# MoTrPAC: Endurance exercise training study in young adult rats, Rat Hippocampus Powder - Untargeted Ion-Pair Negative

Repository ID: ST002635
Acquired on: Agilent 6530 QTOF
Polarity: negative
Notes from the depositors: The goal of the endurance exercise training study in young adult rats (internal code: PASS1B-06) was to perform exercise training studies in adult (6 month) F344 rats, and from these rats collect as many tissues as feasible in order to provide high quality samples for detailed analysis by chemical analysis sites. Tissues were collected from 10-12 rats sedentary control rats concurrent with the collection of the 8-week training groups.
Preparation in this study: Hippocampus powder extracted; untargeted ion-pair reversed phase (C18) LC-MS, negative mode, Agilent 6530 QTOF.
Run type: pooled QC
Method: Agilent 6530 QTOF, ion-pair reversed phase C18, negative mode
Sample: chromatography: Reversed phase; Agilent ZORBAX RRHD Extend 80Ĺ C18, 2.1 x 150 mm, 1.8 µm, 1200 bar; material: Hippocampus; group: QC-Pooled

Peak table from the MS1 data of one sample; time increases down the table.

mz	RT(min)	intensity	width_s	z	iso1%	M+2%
826.057	13.93	1.2e3	9	-	-	-
855.044	13.93	1.1e3	14	-	-	-
856.075	13.93	1.1e3	7	-	-	-
905.047	13.93	9.8e2	8	-	-	-
878.070	13.93	9.5e2	6	-	-	-
918.068	13.93	9.1e2	22	-	-	-
727.024	13.95	1.4e3	7	-	-	-
778.055	13.95	1.1e3	9	-	-	-
1145.061	13.95	9.5e2	6	-	-	-
799.068	13.95	9.3e2	7	-	-	-
764.030	13.95	9.1e2	11	-	-	-
327.196	13.97	2.0e3	28	-	-	-
1079.051	13.97	1.3e3	8	-	-	-
1135.054	13.97	1.2e3	14	-	-	-
1055.052	13.97	1.1e3	9	-	-	-
411.250	13.98	3.2e3	7	-	-	-
1169.070	13.98	1.3e3	7	-	-	-
985.005	13.98	1.2e3	8	-	-	-
699.016	13.98	9.3e2	6	-	-	-
1137.060	14.00	1.2e3	14	-	-	-
751.017	14.00	1.1e3	12	-	-	-
780.047	14.00	1.1e3	12	-	-	-
823.058	14.00	9.8e2	7	-	-	-
843.042	14.00	9.6e2	14	-	-	-
1107.065	14.02	1.3e3	6	-	-	-
1033.056	14.02	1.2e3	7	-	-	-
697.017	14.02	9.8e2	7	-	-	-
401.338	14.02	9.2e2	5	-	-	-
741.809	14.03	4.3e3	51	-	-	-
977.035	14.03	1.2e3	4	-	-	-
784.046	14.03	1.0e3	6	-	-	-
512.308	14.03	9.6e2	9	-	-	-
1176.064	14.05	1.1e3	6	-	-	-
900.069	14.05	9.5e2	14	-	-	-
826.786	14.07	4.2e3	65	-	-	-
1191.056	14.07	2.0e3	14	-	-	-
1117.047	14.07	1.8e3	14	-	-	-
1083.049	14.07	1.5e3	28	-	-	-
1085.059	14.07	1.4e3	14	-	-	-
1047.037	14.07	1.4e3	17	-	-	-
1009.044	14.07	1.3e3	20	-	-	-
707.031	14.07	1.1e3	8	-	-	-
1164.076	14.07	1.1e3	11	-	-	-
1094.049	14.07	1.1e3	11	-	-	-
949.052	14.07	1.1e3	10	-	-	-
1082.047	14.07	1.1e3	4	-	-	-
986.055	14.07	1.1e3	10	-	-	-
1141.049	14.08	1.7e3	13	-	-	-
1077.051	14.08	1.7e3	17	-	-	-
1079.039	14.08	1.4e3	7	-	-	-
985.024	14.08	1.3e3	12	-	-	-
1031.052	14.08	1.2e3	20	-	-	-
1024.062	14.08	1.2e3	8	-	-	-
987.048	14.08	1.1e3	13	-	-	-
1001.043	14.08	1.1e3	10	-	-	-
656.831	14.10	3.1e3	65	-	-	-
1193.067	14.10	1.6e3	19	-	-	-
1131.054	14.10	1.6e3	20	-	-	-
1153.059	14.10	1.5e3	18	-	-	-
1168.068	14.10	1.2e3	17	-	-	-
1021.047	14.10	1.0e3	21	-	-	-
1155.048	14.12	2.0e3	16	-	-	-
1111.057	14.12	2.0e3	21	-	-	-
1040.048	14.12	1.9e3	13	-	-	-
468.285	14.12	1.7e3	16	-	-	-
544.279	14.12	1.6e3	17	-	-	-
1057.043	14.12	1.6e3	19	-	-	-
1177.050	14.12	1.5e3	19	-	-	-
997.043	14.12	1.5e3	15	-	-	-
1095.046	14.12	1.4e3	27	-	-	-
982.021	14.12	1.4e3	9	-	-	-
1081.043	14.12	1.4e3	20	-	-	-
954.047	14.12	1.3e3	14	-	-	-
1138.067	14.12	1.2e3	9	-	-	-
919.038	14.12	1.2e3	18	-	-	-
1008.051	14.12	1.0e3	13	-	-	-
1031.035	14.12	9.8e2	11	-	-	-
1067.049	14.13	1.9e3	20	-	-	-
472.260	14.13	1.9e3	25	-	-	-
1103.046	14.13	1.7e3	17	-	-	-
1186.075	14.13	1.7e3	11	-	-	-
1165.053	14.13	1.7e3	21	-	-	-
1109.059	14.13	1.6e3	18	-	-	-
1049.048	14.13	1.4e3	16	-	-	-
1053.054	14.13	1.4e3	16	-	-	-
1188.066	14.13	1.4e3	16	-	-	-
1012.061	14.13	1.2e3	13	-	-	-
959.027	14.13	1.0e3	8	-	-	-
988.063	14.13	1.0e3	7	-	-	-
956.052	14.13	9.7e2	6	-	-	-
513.992	14.13	9.4e2	7	-	-	-
911.764	14.15	3.9e3	44	-	-	-
389.309	14.15	2.7e3	20	-	-	-
391.289	14.15	2.5e3	18	-	-	-
1063.042	14.15	2.1e3	8	-	-	-
1197.055	14.15	2.0e3	23	-	-	-
1183.054	14.15	2.0e3	24	-	-	-
1153.047	14.15	2.0e3	12	-	-	-
472.003	14.15	1.7e3	13	-	-	-
1069.044	14.15	1.7e3	15	-	-	-
1154.073	14.15	1.6e3	14	-	-	-
1125.054	14.15	1.6e3	20	-	-	-
1124.069	14.15	1.5e3	6	-	-	-
1139.047	14.15	1.5e3	7	1	97	-
1169.059	14.15	1.5e3	6	-	-	-
1151.061	14.15	1.4e3	21	1	72	-
1162.069	14.15	1.2e3	13	-	-	-
1015.043	14.15	1.2e3	17	-	-	-
1035.043	14.15	1.2e3	22	-	-	-
1090.079	14.15	1.1e3	10	-	-	-
1017.046	14.15	1.1e3	11	-	-	-
1104.067	14.15	1.1e3	8	-	-	-
779.033	14.15	1.1e3	7	-	-	-
1003.049	14.15	1.0e3	13	-	-	-
467.286	14.17	2.9e3	23	-	-	-
572.312	14.17	2.7e3	15	1	45	-
1038.027	14.17	2.4e3	26	-	-	-
1159.057	14.17	1.9e3	16	-	-	-
1113.054	14.17	1.7e3	11	-	-	-
1180.076	14.17	1.5e3	13	-	-	-
1085.046	14.17	1.4e3	8	-	-	-
1029.036	14.17	1.4e3	6	-	-	-
1045.047	14.17	1.3e3	15	-	-	-
1058.062	14.17	1.3e3	13	-	-	-
1027.037	14.17	1.3e3	8	-	-	-
945.034	14.17	1.2e3	13	-	-	-
995.040	14.17	1.1e3	8	-	-	-
415.353	14.17	1.1e3	6	-	-	-
934.046	14.17	1.1e3	11	-	-	-
1060.060	14.17	1.1e3	8	-	-	-
1150.081	14.17	1.1e3	9	-	-	-
941.037	14.17	1.0e3	16	1	82	-
973.035	14.17	9.8e2	10	1	85	-
1166.696	14.20	3.9e3	24	-	-	-
471.264	14.20	3.6e3	23	-	-	-
953.043	14.20	2.1e3	60	-	-	-
1167.054	14.20	2.0e3	15	-	-	-
1147.053	14.20	1.8e3	16	-	-	-
1179.055	14.20	1.8e3	21	-	-	-
1089.048	14.20	1.7e3	19	-	-	-
1087.046	14.20	1.6e3	19	-	-	-
1105.053	14.20	1.6e3	15	1	97	110
1066.058	14.20	1.5e3	15	-	-	-
1050.049	14.20	1.5e3	12	-	-	-
1071.050	14.20	1.5e3	16	-	-	-
808.597	14.20	1.4e3	12	-	-	-
1118.061	14.20	1.4e3	13	-	-	-
955.043	14.20	1.2e3	14	-	-	-
1024.047	14.20	1.1e3	15	-	-	-
937.021	14.20	1.0e3	8	-	-	-
964.041	14.20	1.0e3	7	-	-	-
952.045	14.20	1.0e3	5	-	-	-
939.032	14.20	1.0e3	12	-	-	-
936.047	14.20	9.1e2	11	-	-	-
1195.056	14.22	2.6e3	13	-	-	-
1189.059	14.22	1.9e3	21	-	-	-
1164.062	14.22	1.9e3	11	-	-	-
1149.060	14.22	1.8e3	13	1	85	-
1175.055	14.22	1.7e3	27	1	109	110
1041.047	14.22	1.7e3	16	1	94	74
1092.059	14.22	1.6e3	18	-	-	-
1134.067	14.22	1.6e3	9	1	103	-
1155.061	14.22	1.6e3	11	-	-	-
1120.065	14.22	1.5e3	10	-	-	-
1033.042	14.22	1.5e3	10	-	-	-
1174.058	14.22	1.4e3	14	-	-	-
1011.038	14.22	1.4e3	13	-	-	-
407.265	14.22	1.4e3	13	-	-	-
986.041	14.22	1.3e3	6	-	-	-
1030.057	14.22	1.3e3	14	-	-	-
512.310	14.22	1.2e3	6	-	-	-
1034.060	14.22	1.2e3	13	-	-	-
977.036	14.22	1.1e3	6	-	-	-
967.038	14.22	1.1e3	14	-	-	-
481.302	14.22	9.9e2	11	-	-	-
985.006	14.23	1.9e3	15	-	-	-
1191.067	14.23	1.7e3	12	-	-	-
1000.066	14.23	1.5e3	13	-	-	-
1160.058	14.23	1.5e3	9	-	-	-
1022.048	14.23	1.3e3	16	-	-	-
933.018	14.23	1.0e3	6	-	-	-
1081.689	14.27	4.2e3	20	-	-	-
911.738	14.27	4.0e3	18	-	-	-
656.814	14.27	2.7e3	20	-	-	-
1135.010	14.27	2.0e3	10	-	-	-
868.035	14.27	1.9e3	10	-	-	-
1188.031	14.27	1.8e3	20	-	-	-
1154.027	14.27	1.8e3	20	-	-	-
1036.021	14.27	1.7e3	22	-	-	-
1065.011	14.27	1.5e3	18	-	-	-
132.920	14.27	1.3e3	8	-	-	-
1001.001	14.27	1.3e3	7	-	-	-
545.269	14.27	1.3e3	20	-	-	-
1033.009	14.27	1.2e3	8	-	-	-
916.008	14.27	1.2e3	16	-	-	-
1021.002	14.27	1.2e3	10	-	-	-
950.018	14.27	9.4e2	7	-	-	-
916.051	14.27	9.1e2	15	-	-	-
996.713	14.28	4.2e3	10	-	-	-
434.275	14.28	2.4e3	6	-	-	-
598.329	14.28	2.4e3	5	-	-	-
401.886	14.28	2.4e3	10	-	-	-
1038.007	14.28	2.2e3	14	1	73	-
1141.011	14.28	2.1e3	16	-	-	-
1137.014	14.28	2.1e3	20	-	-	-
1185.011	14.28	2.0e3	10	-	-	-
1147.019	14.28	2.0e3	15	1	104	103
1127.013	14.28	1.9e3	20	-	-	-
1171.020	14.28	1.8e3	9	-	-	-
1133.016	14.28	1.8e3	19	-	-	-
1193.018	14.28	1.8e3	18	-	-	-
1167.024	14.28	1.8e3	21	-	-	-
1081.010	14.28	1.7e3	11	-	-	-
1121.020	14.28	1.6e3	11	-	-	-
1115.011	14.28	1.6e3	15	-	-	-
1145.021	14.28	1.5e3	15	-	-	-
1047.006	14.28	1.5e3	9	-	-	-
1007.004	14.28	1.4e3	15	-	-	-
494.316	14.28	1.4e3	6	-	-	-
1053.009	14.28	1.4e3	13	-	-	-
1059.007	14.28	1.3e3	14	-	-	-
1018.025	14.28	1.3e3	14	-	-	-
1020.024	14.28	1.3e3	10	-	-	-
603.355	14.28	1.3e3	5	-	-	-
989.003	14.28	1.3e3	18	-	-	-
1003.029	14.28	1.2e3	11	-	-	-
1014.999	14.28	1.2e3	19	-	-	-
686.189	14.28	1.1e3	6	-	-	-
952.018	14.28	1.0e3	6	-	-	-
962.025	14.28	9.9e2	31	-	-	-
955.004	14.28	9.1e2	9	-	-	-
551.016	14.28	9.0e2	9	-	-	-
826.764	14.30	4.1e3	20	-	-	-
741.790	14.30	3.6e3	18	-	-	-
468.274	14.30	2.4e3	14	-	-	-
1169.007	14.30	2.2e3	8	-	-	-
1163.019	14.30	1.9e3	8	-	-	-
1161.014	14.30	1.9e3	15	-	-	-
1112.026	14.30	1.9e3	9	-	-	-
1078.020	14.30	1.9e3	6	1	89	-
1098.025	14.30	1.8e3	23	-	-	-
1109.012	14.30	1.8e3	14	-	-	-
1125.020	14.30	1.8e3	22	-	-	-
1061.013	14.30	1.8e3	11	1	104	84
1195.020	14.30	1.7e3	12	-	-	-
316.912	14.30	1.7e3	6	-	-	-
1095.014	14.30	1.7e3	9	-	-	-
1041.011	14.30	1.6e3	10	-	-	-
141.013	14.30	1.6e3	6	-	-	-
1004.008	14.30	1.6e3	10	-	-	-
1083.007	14.30	1.6e3	10	-	-	-
1030.014	14.30	1.5e3	5	1	78	-
1025.003	14.30	1.5e3	20	-	-	-
998.013	14.30	1.5e3	20	-	-	-
1101.017	14.30	1.4e3	12	-	-	-
1000.026	14.30	1.4e3	16	-	-	-
1075.009	14.30	1.3e3	17	-	-	-
944.008	14.30	1.3e3	10	-	-	-
1023.006	14.30	1.2e3	16	-	-	-
966.022	14.30	1.1e3	7	-	-	-
972.022	14.30	1.1e3	12	-	-	-
965.007	14.30	1.1e3	11	-	-	-
936.028	14.30	1.0e3	18	-	-	-
888.005	14.30	9.9e2	10	-	-	-
920.997	14.30	9.7e2	21	-	-	-
932.003	14.30	9.7e2	14	-	-	-
874.999	14.30	9.2e2	14	-	-	-
971.022	14.32	1.1e3	11	-	-	-
130.941	14.33	3.4e3	20	-	-	-
1180.032	14.33	2.1e3	19	-	-	-
1197.022	14.33	1.8e3	17	-	-	-
1084.017	14.33	1.8e3	20	1	100	93
1182.031	14.33	1.8e3	14	-	-	-
1192.038	14.33	1.7e3	30	-	-	-
1139.014	14.33	1.7e3	20	-	-	-
1058.022	14.33	1.7e3	20	-	-	-
1189.031	14.33	1.7e3	12	-	-	-
1070.023	14.33	1.7e3	16	-	-	-
1048.039	14.33	1.6e3	20	-	-	-
1128.021	14.33	1.6e3	10	1	106	-
1056.033	14.33	1.6e3	11	-	-	-
1110.029	14.33	1.6e3	28	-	-	-
958.021	14.33	1.6e3	21	-	-	-
1002.017	14.33	1.5e3	13	-	-	-
1045.011	14.33	1.5e3	20	-	-	-
1029.014	14.33	1.5e3	15	-	-	-
988.010	14.33	1.4e3	7	-	-	-
1014.018	14.33	1.4e3	13	-	-	-
1017.010	14.33	1.4e3	19	-	-	-
1022.024	14.33	1.4e3	12	-	-	-
469.016	14.33	1.2e3	20	-	-	-
927.012	14.33	1.2e3	11	-	-	-
948.011	14.33	1.2e3	24	1	81	-
975.000	14.33	1.1e3	12	-	-	-
926.016	14.33	1.1e3	25	-	-	-
481.287	14.33	1.1e3	9	-	-	-
906.028	14.33	1.0e3	12	-	-	-
922.010	14.33	9.9e2	6	-	-	-
995.015	14.33	9.2e2	6	-	-	-
1118.023	14.35	2.1e3	20	-	-	-
1186.038	14.35	2.0e3	11	-	-	-
1034.013	14.35	1.9e3	28	-	-	-
1140.034	14.35	1.9e3	14	-	-	-
1178.030	14.35	1.9e3	28	-	-	-
1146.034	14.35	1.9e3	26	-	-	-
1124.024	14.35	1.8e3	25	-	-	-
1168.022	14.35	1.8e3	12	-	-	-
498.286	14.35	1.7e3	8	-	-	-
1089.003	14.35	1.7e3	18	1	98	-
1087.010	14.35	1.7e3	9	-	-	-
1138.039	14.35	1.6e3	31	-	-	-
996.007	14.35	1.6e3	11	1	86	-
1102.028	14.35	1.6e3	17	-	-	-
1057.010	14.35	1.6e3	6	-	-	-
1016.022	14.35	1.4e3	9	-	-	-
976.009	14.35	1.4e3	20	-	-	-
100.931	14.35	1.3e3	7	-	-	-
993.018	14.35	1.2e3	15	-	-	-
389.991	14.35	9.4e2	6	-	-	-
484.265	14.37	3.4e3	20	1	48	-
1162.033	14.37	2.1e3	24	-	-	-
1116.023	14.37	1.9e3	29	-	-	-
1043.012	14.37	1.9e3	11	-	-	-
1176.035	14.37	1.8e3	23	-	-	-
1008.021	14.37	1.8e3	25	1	66	86
1175.014	14.37	1.7e3	10	-	-	-
1046.023	14.37	1.6e3	27	-	-	-
1067.014	14.37	1.6e3	18	-	-	-
1072.029	14.37	1.6e3	12	-	-	-
1104.029	14.37	1.5e3	13	-	-	-
1068.030	14.37	1.4e3	6	-	-	-
1002.031	14.37	1.3e3	8	-	-	-
991.014	14.37	1.3e3	14	-	-	-
605.043	14.37	1.0e3	4	-	-	-
942.000	14.37	9.4e2	18	-	-	-
467.274	14.38	3.9e3	9	-	-	-
1190.030	14.38	2.2e3	18	-	-	-
1194.040	14.38	2.1e3	6	-	-	-
1040.017	14.38	2.1e3	19	-	-	-
1082.026	14.38	2.0e3	13	-	-	-
1164.039	14.38	1.9e3	17	-	-	-
1088.026	14.38	1.9e3	27	-	-	-
1156.036	14.38	1.9e3	29	-	-	-
892.987	14.38	1.8e3	7	-	-	-
1172.039	14.38	1.8e3	27	-	-	-
1134.030	14.38	1.7e3	19	-	-	-
1166.032	14.38	1.7e3	27	-	-	-
1028.016	14.38	1.6e3	15	-	-	-
1113.011	14.38	1.6e3	10	-	-	-
1096.024	14.38	1.5e3	14	1	79	-
391.281	14.38	1.5e3	6	-	-	-
750.391	14.38	1.4e3	5	-	-	-
1024.008	14.38	1.3e3	17	-	-	-
960.013	14.38	1.3e3	16	-	-	-
1051.017	14.38	1.2e3	9	-	-	-
494.324	14.40	2.2e3	9	-	-	-
1144.029	14.40	2.1e3	28	-	-	-
1130.038	14.40	1.9e3	12	-	-	-
1131.017	14.40	1.8e3	13	1	98	-
1092.032	14.40	1.8e3	8	-	-	-
1136.033	14.40	1.8e3	18	-	-	-
1179.014	14.40	1.7e3	10	-	-	-
1060.021	14.40	1.6e3	33	-	-	-
1153.020	14.40	1.5e3	16	-	-	-
1183.027	14.40	1.5e3	22	-	-	-
1013.007	14.40	1.4e3	13	-	-	-
556.268	14.40	1.4e3	8	-	-	-
966.009	14.40	1.4e3	13	-	-	-
638.051	14.40	1.3e3	10	-	-	-
956.991	14.40	1.1e3	9	-	-	-
1031.027	14.40	1.1e3	15	-	-	-
974.012	14.40	1.1e3	19	-	-	-
979.009	14.40	1.1e3	13	-	-	-
928.010	14.40	1.1e3	20	-	-	-
969.014	14.40	9.1e2	14	-	-	-
572.297	14.42	4.1e3	20	-	-	-
1061.925	14.42	2.5e3	10	-	-	-
379.146	14.42	2.0e3	10	-	-	-
787.232	14.42	1.9e3	6	-	-	-
1142.027	14.42	1.8e3	18	-	-	-
1052.023	14.42	1.6e3	23	1	72	97
512.296	14.42	1.5e3	18	-	-	-
1127.123	14.42	1.4e3	11	-	-	-
551.304	14.42	1.3e3	8	-	-	-
873.210	14.42	1.1e3	7	-	-	-
891.979	14.43	3.5e3	13	-	-	-
976.961	14.43	3.1e3	9	-	-	-
1146.902	14.43	3.0e3	9	-	-	-
1196.036	14.43	2.4e3	21	-	-	-
1026.015	14.43	1.9e3	19	-	-	-
1120.027	14.43	1.8e3	16	1	72	-
1113.026	14.43	1.7e3	20	-	-	-
1168.042	14.43	1.7e3	26	1	79	-
1042.021	14.43	1.6e3	17	-	-	-
1106.027	14.43	1.6e3	18	-	-	-
1092.015	14.43	1.6e3	9	-	-	-
1078.035	14.43	1.6e3	20	-	-	-
970.023	14.43	1.5e3	24	-	-	-
702.256	14.43	1.4e3	6	-	-	-
957.187	14.43	1.3e3	7	-	-	-
